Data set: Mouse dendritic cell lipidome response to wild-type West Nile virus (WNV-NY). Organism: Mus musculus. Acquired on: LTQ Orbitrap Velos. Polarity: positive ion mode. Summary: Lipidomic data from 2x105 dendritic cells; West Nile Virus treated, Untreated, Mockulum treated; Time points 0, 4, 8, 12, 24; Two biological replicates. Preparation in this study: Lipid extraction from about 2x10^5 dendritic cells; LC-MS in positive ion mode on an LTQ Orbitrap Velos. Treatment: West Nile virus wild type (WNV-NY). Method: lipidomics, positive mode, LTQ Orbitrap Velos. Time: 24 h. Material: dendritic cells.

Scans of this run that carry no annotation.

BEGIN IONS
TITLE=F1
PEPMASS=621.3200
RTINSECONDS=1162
621.315 999
509.189 318
335.180 202
271.208 175
279.117 147
433.158 86
565.252 79
453.126 77
215.145 72
223.053 57
243.176 31
241.197 23
159.082 23
213.165 23
193.042 21
377.094 11
147.118 9
121.102 9
297.129 9
197.134 8
231.080 7
END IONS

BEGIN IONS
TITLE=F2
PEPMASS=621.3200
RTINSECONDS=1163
565.244 999
509.210 434
335.170 187
271.178 149
433.151 121
241.153 71
279.110 58
215.061 46
453.126 36
END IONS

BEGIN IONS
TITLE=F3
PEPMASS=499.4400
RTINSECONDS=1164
481.450 999
443.170 600
482.292 191
314.352 148
425.219 129
491.043 113
464.328 105
444.169 82
467.483 74
454.287 65
426.347 64
342.153 63
349.198 62
417.364 60
213.085 58
492.100 57
421.347 54
391.958 48
373.878 48
439.337 47
357.753 46
429.086 45
257.215 39
327.168 36
401.276 35
218.133 34
277.167 33
296.330 32
209.216 31
369.197 31
317.179 31
419.217 29
127.119 29
393.206 29
202.014 28
409.456 28
END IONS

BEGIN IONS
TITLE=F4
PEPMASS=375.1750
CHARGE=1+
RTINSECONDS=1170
319.112 999
375.175 677
263.049 405
END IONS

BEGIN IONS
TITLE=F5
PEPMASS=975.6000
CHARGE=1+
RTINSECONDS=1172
488.331 999
487.375 629
489.335 622
376.192 547
375.189 536
432.280 498
431.252 331
433.297 202
377.176 196
320.100 98
319.117 85
263.122 64
264.124 33
321.126 28
END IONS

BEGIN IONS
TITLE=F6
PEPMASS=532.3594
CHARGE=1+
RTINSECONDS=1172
375.176 999
431.238 756
487.301 250
319.112 57
532.360 35
END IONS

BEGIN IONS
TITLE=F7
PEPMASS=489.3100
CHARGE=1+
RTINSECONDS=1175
433.259 999
432.289 330
377.191 107
376.193 82
434.089 34
431.236 32
END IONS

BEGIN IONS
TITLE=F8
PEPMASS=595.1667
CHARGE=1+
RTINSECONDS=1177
539.136 999
565.172 592
335.156 387
483.033 200
279.102 154
271.217 117
509.071 115
389.019 92
407.015 74
223.016 52
215.099 45
243.135 22
445.190 22
END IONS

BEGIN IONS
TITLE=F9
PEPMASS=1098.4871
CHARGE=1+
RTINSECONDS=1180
1055.787 999
590.114 894
1082.008 611
1040.889 498
1056.592 428
1080.984 379
896.386 376
1042.612 373
1037.737 361
1086.705 353
611.318 329
291.273 310
590.723 300
616.520 290
1044.896 260
893.735 250
757.671 218
1063.826 213
1013.905 212
872.683 210
612.280 173
1017.862 150
813.967 149
233.151 135
540.451 107
510.407 96
END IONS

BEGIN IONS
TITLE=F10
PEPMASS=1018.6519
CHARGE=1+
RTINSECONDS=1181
532.303 999
531.379 706
1009.623 25
991.185 23
775.464 23
END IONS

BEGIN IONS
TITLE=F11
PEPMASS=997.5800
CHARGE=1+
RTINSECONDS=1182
510.320 999
511.305 680
509.328 541
END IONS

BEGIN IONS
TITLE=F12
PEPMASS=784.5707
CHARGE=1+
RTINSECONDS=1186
298.215 999
728.522 375
766.535 286
487.300 86
281.305 40
263.239 35
299.104 24
END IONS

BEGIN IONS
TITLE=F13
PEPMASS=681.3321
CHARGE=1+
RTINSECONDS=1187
195.038 999
116.969 299
415.192 103
585.999 61
259.098 60
474.970 60
514.421 60
401.820 59
526.560 57
322.988 55
93.972 51
END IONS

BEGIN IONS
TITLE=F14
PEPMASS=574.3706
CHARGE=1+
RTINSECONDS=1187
375.175 999
431.238 261
319.111 151
487.298 35
170.883 23
304.176 22
434.707 21
159.156 20
END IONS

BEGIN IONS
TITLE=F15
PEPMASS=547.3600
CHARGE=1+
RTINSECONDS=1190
487.300 999
488.335 338
529.366 69
432.425 52
530.367 49
491.348 24
502.220 21
END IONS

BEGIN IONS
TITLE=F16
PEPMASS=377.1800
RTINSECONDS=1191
321.118 999
377.181 662
320.115 390
265.054 346
264.052 304
263.048 83
319.107 38
END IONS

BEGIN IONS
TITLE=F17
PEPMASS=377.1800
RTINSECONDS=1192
320.093 999
321.074 541
319.090 213
263.959 40
END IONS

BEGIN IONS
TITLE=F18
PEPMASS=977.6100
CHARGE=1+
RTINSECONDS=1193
489.339 999
490.314 708
488.263 694
376.247 669
377.177 543
433.274 488
432.181 400
375.205 378
378.242 299
487.340 267
434.336 231
491.385 228
431.189 199
319.202 104
320.182 85
379.216 68
322.131 56
921.407 48
321.139 47
435.265 36
265.066 35
264.100 33
959.938 27
263.023 26
937.249 25
960.824 21
END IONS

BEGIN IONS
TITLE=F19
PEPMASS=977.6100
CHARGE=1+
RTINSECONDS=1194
489.318 999
488.336 876
490.318 816
377.132 633
432.262 580
376.165 523
433.334 488
375.246 405
487.452 303
434.322 291
491.247 271
378.188 260
921.371 257
431.264 238
263.099 77
959.739 70
320.229 66
379.262 55
322.104 53
321.222 48
263.963 46
889.957 43
319.151 37
435.297 33
865.568 32
887.813 27
493.321 24
942.699 22
END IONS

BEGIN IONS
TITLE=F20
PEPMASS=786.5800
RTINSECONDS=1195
184.075 999
282.281 387
730.511 175
375.178 165
431.230 153
639.922 112
112.879 105
711.355 103
133.085 101
100.883 94
451.000 90
423.080 90
183.132 88
158.182 86
END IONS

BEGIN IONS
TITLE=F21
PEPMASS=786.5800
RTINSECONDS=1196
282.277 999
300.319 917
299.260 851
730.632 802
298.300 579
487.334 503
488.305 447
768.592 441
731.405 164
431.389 154
247.293 129
265.237 122
769.630 102
766.727 71
375.145 69
184.054 66
264.296 62
729.699 61
770.522 59
767.834 47
489.351 43
772.540 41
376.353 41
486.421 39
611.457 39
165.060 38
269.302 38
631.087 34
175.174 33
723.680 33
432.279 31
757.095 30
664.746 29
732.535 27
672.509 26
642.245 25
END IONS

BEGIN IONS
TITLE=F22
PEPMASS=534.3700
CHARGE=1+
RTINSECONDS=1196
433.244 999
377.181 733
376.179 629
432.241 579
489.308 498
375.177 133
534.365 125
488.307 119
319.090 49
320.112 29
457.900 28
487.201 27
241.972 27
403.335 27
137.901 25
149.034 24
332.234 23
298.163 23
END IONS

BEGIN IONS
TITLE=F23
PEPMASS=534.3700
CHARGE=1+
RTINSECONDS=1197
488.339 999
489.309 512
432.256 212
487.388 120
433.244 93
431.283 61
END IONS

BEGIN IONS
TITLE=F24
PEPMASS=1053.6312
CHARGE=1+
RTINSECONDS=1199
1036.823 999
995.714 441
786.544 281
1035.794 260
349.214 246
567.428 168
683.216 157
347.776 144
1009.639 140
585.142 134
291.322 124
233.140 124
813.787 115
509.382 111
407.115 108
640.698 106
982.685 104
670.622 96
581.496 95
565.288 93
437.322 91
346.762 87
978.786 82
708.510 78
233.820 74
513.613 74
514.793 62
550.181 61
398.298 57
523.570 52
599.422 50
408.054 47
1012.351 43
545.515 42
583.038 38
997.387 32
END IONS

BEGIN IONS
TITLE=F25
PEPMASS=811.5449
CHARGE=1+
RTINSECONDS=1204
794.550 999
325.194 946
294.247 391
487.332 285
290.186 212
277.279 210
793.585 118
431.252 70
262.207 62
307.174 39
291.256 30
375.194 27
289.223 26
486.668 25
781.653 24
309.263 23
750.599 23
END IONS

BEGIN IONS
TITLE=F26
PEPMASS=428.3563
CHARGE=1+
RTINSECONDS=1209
98.985 999
208.955 374
359.029 136
316.197 91
372.257 86
341.021 56
258.041 44
357.234 42
318.925 41
119.160 30
167.055 28
404.197 27
289.228 27
395.889 26
334.320 25
115.130 24
346.146 24
END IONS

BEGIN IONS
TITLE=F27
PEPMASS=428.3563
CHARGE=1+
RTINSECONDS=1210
318.974 999
341.011 830
372.245 626
411.292 423
299.111 393
383.338 332
410.202 262
355.033 173
371.369 169
208.926 114
373.365 104
365.387 87
392.463 84
370.704 75
393.233 58
316.141 55
419.388 51
387.241 49
243.205 47
359.087 45
353.259 45
280.935 35
350.245 34
354.164 34
368.276 34
262.135 33
321.103 33
242.003 32
384.048 31
252.295 29
227.007 28
314.358 27
378.293 27
323.403 27
255.278 26
293.204 25
END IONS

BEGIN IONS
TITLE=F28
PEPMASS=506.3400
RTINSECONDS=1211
433.244 999
489.307 846
377.181 635
376.179 427
432.241 346
450.190 236
375.161 121
431.226 98
394.132 51
263.108 49
259.010 47
311.103 47
231.108 44
93.873 44
144.155 41
135.844 38
398.843 37
END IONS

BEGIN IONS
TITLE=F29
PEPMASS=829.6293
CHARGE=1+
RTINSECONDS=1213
532.269 999
531.266 700
375.157 136
431.215 55
344.179 50
238.785 46
161.796 42
286.335 42
218.102 42
106.919 41
483.710 38
138.013 36
END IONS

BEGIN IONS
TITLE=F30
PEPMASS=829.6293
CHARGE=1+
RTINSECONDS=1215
532.251 999
531.391 652
343.287 80
811.908 79
812.552 69
533.202 51
530.508 47
219.140 45
786.811 36
769.523 36
612.196 32
693.634 32
488.671 28
550.221 27
534.108 25
339.116 24
794.573 23
775.634 22
341.211 21
269.300 21
END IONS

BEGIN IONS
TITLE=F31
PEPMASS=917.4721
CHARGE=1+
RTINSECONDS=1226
431.172 999
899.388 212
487.766 131
861.304 103
889.458 94
665.513 81
284.303 74
432.079 70
647.434 67
532.365 52
712.604 49
286.254 44
872.899 44
753.606 44
584.594 36
875.310 31
799.512 30
279.125 30
239.050 28
531.661 26
854.761 25
END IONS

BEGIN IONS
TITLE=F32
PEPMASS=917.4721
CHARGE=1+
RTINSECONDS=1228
431.283 999
487.320 306
899.388 304
531.363 270
647.414 131
885.491 115
900.392 94
665.438 85
673.975 78
832.555 75
817.936 64
873.542 62
429.265 61
861.546 52
711.438 47
255.302 45
862.508 44
341.345 42
317.709 42
859.535 39
809.557 29
898.779 25
375.269 22
637.598 21
END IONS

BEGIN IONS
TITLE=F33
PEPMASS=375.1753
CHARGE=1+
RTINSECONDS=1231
319.112 999
375.175 667
263.049 409
END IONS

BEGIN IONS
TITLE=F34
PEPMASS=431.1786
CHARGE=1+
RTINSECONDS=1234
375.161 999
335.154 279
271.212 90
319.029 71
279.096 50
215.204 29
241.169 29
243.088 24
END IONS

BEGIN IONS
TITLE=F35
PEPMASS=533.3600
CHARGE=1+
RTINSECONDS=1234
432.241 999
376.178 847
375.175 784
431.237 636
488.304 458
487.301 175
533.365 94
319.113 28
END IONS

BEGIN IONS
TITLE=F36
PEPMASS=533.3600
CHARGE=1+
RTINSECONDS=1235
487.335 999
488.278 783
431.250 254
432.239 174
489.027 37
END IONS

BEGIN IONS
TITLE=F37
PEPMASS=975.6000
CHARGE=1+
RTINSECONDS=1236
488.316 999
487.352 853
376.212 719
489.297 699
375.168 625
432.254 588
431.248 486
433.189 280
377.195 212
319.147 120
263.159 79
320.165 68
321.276 30
898.873 27
532.396 27
490.252 25
693.407 22
264.043 21
END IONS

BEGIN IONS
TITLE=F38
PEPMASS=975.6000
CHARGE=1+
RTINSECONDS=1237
488.354 999
487.348 684
489.373 655
376.289 608
375.203 474
432.326 382
431.311 347
433.269 193
377.311 190
320.215 160
319.150 128
264.135 56
531.333 55
263.142 33
490.008 26
919.483 25
END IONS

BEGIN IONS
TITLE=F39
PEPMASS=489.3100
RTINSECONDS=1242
377.181 999
376.178 742
433.245 207
320.116 181
321.118 168
375.177 127
319.108 57
418.998 53
135.021 46
202.152 30
167.998 29
269.226 27
400.994 26
392.258 25
200.770 25
189.152 24
394.049 23
147.165 23
260.969 21
318.662 21
END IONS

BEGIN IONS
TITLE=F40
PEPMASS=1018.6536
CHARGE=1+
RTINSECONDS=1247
531.412 999
532.410 577
1009.900 166
1000.713 84
779.442 79
655.319 71
506.766 66
939.528 62
982.732 45
488.292 43
995.984 42
959.313 40
535.666 37
311.273 33
345.366 32
922.820 31
460.190 30
287.277 29
1001.694 28
END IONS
